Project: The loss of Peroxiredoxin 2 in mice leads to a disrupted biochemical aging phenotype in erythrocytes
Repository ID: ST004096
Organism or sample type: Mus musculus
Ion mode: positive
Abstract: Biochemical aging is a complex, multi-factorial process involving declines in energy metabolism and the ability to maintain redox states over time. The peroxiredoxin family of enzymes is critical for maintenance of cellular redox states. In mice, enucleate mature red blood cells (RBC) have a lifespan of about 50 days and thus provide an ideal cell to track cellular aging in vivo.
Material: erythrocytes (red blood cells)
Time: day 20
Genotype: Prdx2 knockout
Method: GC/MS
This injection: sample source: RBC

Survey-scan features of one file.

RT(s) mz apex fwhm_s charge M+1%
1016 340.3 7.2e4 1 - -
1016 279.8 8.4e4 2 - -
1016 190.3 9.4e4 3 - -
1017 339.3 6.8e4 4 - -
1017 355.1 1.9e5 8 - -
1017 266.6 9.4e4 2 - -
1017 324.2 6.2e4 4 - -
1018 280.5 1.7e5 2 - -
1018 135.1 1.1e5 2 - -
1018 399.2 7.7e4 1 - -
1018 326.1 8.4e4 2 - -
1018 219.1 6.1e4 1 - -
1018 69.2 6.0e4 1 - -
1019 205.6 1.6e5 1 - -
1019 118.9 9.6e4 1 - -
1019 204.4 9.2e4 1 - -
1019 146.3 1.2e5 4 - -
1019 340.2 1.1e5 2 - -
1019 163.0 9.5e4 4 - -
1019 131.0 8.2e4 3 - -
1019 55.1 7.2e4 1 - -
1019 356.1 7.1e4 7 - -
1019 104.9 6.6e4 2 - -
1020 192.2 1.2e5 5 - -
1020 176.8 8.4e4 3 - -
1020 329.0 6.5e4 1 - -
1020 401.1 6.2e4 3 - -
1021 206.0 2.1e5 1 - -
1021 191.9 9.4e4 4 - -
1021 193.1 2.6e5 11 - -
1021 77.0 6.2e4 3 - -
1021 220.3 6.1e4 1 - -
1021 357.2 7.2e4 1 - -
1021 339.4 6.3e4 2 - -
1022 91.0 8.4e4 1 - -
1022 205.2 1.3e5 2 - -
1022 279.5 7.8e4 4 - -
1022 326.7 9.9e4 2 - -
1022 269.1 6.0e4 1 - -
1022 133.0 2.3e5 9 - -
1022 251.0 7.8e4 7 - -
1022 132.1 6.8e4 1 - -
1023 280.3 1.2e5 1 - -
1023 295.2 6.6e4 2 - -
1023 354.7 8.3e4 3 - -
1023 328.1 6.1e4 1 - -
1023 343.0 1.4e5 1 - -
1023 326.0 9.8e4 2 - -
1023 340.2 7.6e4 6 - -
1023 253.0 7.0e4 2 - -
1023 165.1 6.9e4 1 - -
1024 344.1 5.8e4 3 - -
1024 282.9 8.6e4 2 - -
1024 203.6 7.4e4 2 - -
1024 78.0 8.0e4 1 - -
1024 177.1 1.1e5 3 - -
1025 415.1 1.1e5 4 - -
1025 119.1 1.0e5 3 - -
1025 220.6 9.9e4 2 - -
1025 357.0 6.4e4 1 - -
1025 96.9 7.5e4 2 - -
1025 77.1 6.4e4 3 - -
1025 431.0 8.3e4 1 - -
1025 328.3 7.4e4 1 - -
1025 310.8 6.6e4 1 - -
1026 71.8 7.5e4 3 - -
1026 132.3 7.2e4 2 - -
1026 357.2 6.4e4 1 - -
1026 146.2 1.4e5 3 - -
1026 220.7 9.4e4 2 - -
1026 312.6 7.2e4 2 - -
1026 195.3 6.4e4 2 - -
1026 97.3 6.4e4 3 - -
1026 430.0 1.0e5 6 - -
1026 326.4 8.1e4 1 - -
1027 311.3 1.5e5 4 1 29
1027 328.9 7.9e4 1 - -
1027 356.1 6.8e4 2 - -
1028 72.2 1.7e5 4 - -
1028 163.1 9.0e4 1 1 18
1028 295.2 7.2e4 1 - -
1028 204.0 6.7e4 2 - -
1028 248.9 9.3e4 3 - -
1028 132.2 8.9e4 1 - -
1028 401.1 6.9e4 1 - -
1028 133.0 2.1e5 5 - -
1028 280.1 1.4e5 1 - -
1028 329.2 8.1e4 1 - -
1028 203.5 7.3e4 2 - -
1028 176.1 7.0e4 1 - -
1028 284.2 6.2e4 1 - -
1029 205.9 2.5e5 2 - -
1029 327.0 1.8e5 8 - -
1029 204.5 1.2e5 5 - -
1029 266.4 7.6e4 1 - -
1029 164.9 7.9e4 2 - -
1029 194.1 7.4e4 2 - -
1030 268.1 6.4e4 2 - -
1030 131.2 5.9e4 1 - -
1030 149.3 8.2e4 1 - -
1030 222.1 6.0e4 6 - -
1030 328.1 7.0e4 2 - -
1031 189.9 6.8e4 4 - -
1031 279.4 6.4e4 1 - -
1031 269.1 8.0e4 1 1 19
1031 430.0 1.0e5 2 - -
1031 280.4 8.7e4 3 - -
1031 55.1 6.0e4 1 - -
1032 210.1 1.0e5 5 1 23
1032 266.2 8.8e4 1 - -
1032 206.1 2.4e5 1 - -
1032 220.9 1.2e5 1 - -
1032 132.6 9.9e4 3 - -
1032 134.1 6.5e4 2 - -
1032 195.2 6.3e4 3 - -
1032 95.3 9.1e4 3 - -
1033 253.0 7.1e4 2 - -
1033 57.2 6.0e4 1 - -
1033 340.3 1.0e5 4 - -
1033 280.0 8.3e4 2 - -
1033 268.1 7.5e4 2 - -
1033 416.2 6.6e4 3 - -
1033 192.2 1.6e5 2 - -
1034 188.9 6.3e4 2 - -
1034 284.2 6.1e4 1 - -
1035 313.2 9.3e4 1 1 35
1035 71.2 8.4e4 1 - -
1035 146.2 7.1e4 3 - -
1035 131.2 8.6e4 2 - -
1036 145.2 7.3e4 2 - -
1036 309.3 6.9e4 5 1 27
1036 431.2 6.8e4 3 1 24
1036 339.2 5.8e4 3 - -
1036 325.0 2.2e5 3 - -
1036 428.7 7.9e4 2 - -
1036 176.3 7.9e4 2 - -
1036 119.1 7.8e4 3 - -
1036 205.4 1.7e5 3 - -
1036 190.2 1.1e5 3 - -
1036 78.1 6.0e4 3 - -
1037 250.1 5.9e4 2 - -
1037 59.3 6.2e4 3 - -
1037 430.2 1.1e5 6 - -
1037 325.3 9.3e4 3 - -
1037 266.2 8.8e4 1 - -
1037 96.8 1.0e5 2 - -
1038 133.1 2.1e5 18 - -
1038 429.1 1.4e5 12 - -
1038 146.2 1.1e5 4 - -
1038 76.6 7.1e4 1 - -
1038 431.2 1.0e5 1 - -
1038 323.2 6.3e4 2 - -
1038 162.3 5.8e4 1 - -
1038 326.0 1.1e5 2 - -
1038 354.7 6.1e4 2 - -
1038 205.0 1.4e5 5 - -
1038 163.0 7.7e4 3 - -
1039 135.2 1.2e5 3 - -
1039 149.1 9.2e4 3 - -
1039 253.0 6.1e4 3 - -
1039 72.1 1.4e5 4 - -
1039 342.3 1.2e5 1 - -
1039 97.2 7.4e4 2 - -
1039 414.9 7.0e4 3 - -
1039 279.5 6.3e4 2 - -
1039 95.2 6.0e4 1 - -
1039 190.2 8.6e4 4 - -
1039 161.2 5.9e4 1 - -
1040 326.7 9.9e4 2 - -
1040 59.1 9.8e4 2 - -
1040 118.8 8.8e4 2 - -
1040 204.1 7.5e4 2 - -
1040 194.2 8.4e4 1 - -
1040 250.9 8.1e4 2 - -
1040 254.1 6.7e4 1 - -
1040 357.1 6.0e4 2 - -
1041 340.0 7.7e4 8 - -
1041 203.1 7.6e4 1 - -
1041 77.5 5.8e4 4 - -
1041 343.0 1.3e5 5 - -
1041 119.0 9.3e4 5 - -
1041 164.8 6.2e4 2 - -
1041 210.1 9.1e4 3 - -
1041 132.2 6.0e4 1 - -
1041 269.1 5.9e4 4 - -
1042 76.7 7.4e4 2 - -
1042 103.1 6.2e4 1 - -
1042 280.3 1.5e5 2 - -
1042 177.0 1.1e5 3 - -
1042 249.1 8.7e4 4 - -
1042 221.7 5.9e4 2 - -
1043 205.4 1.4e5 3 - -
1043 204.5 1.0e5 3 - -
1043 328.1 7.2e4 3 - -
1043 267.9 6.9e4 3 - -
1043 81.2 7.5e4 1 - -
1043 145.1 7.4e4 2 - -
1043 311.3 1.6e5 2 - -
1043 269.0 8.2e4 1 - -
1044 205.9 2.0e5 3 - -
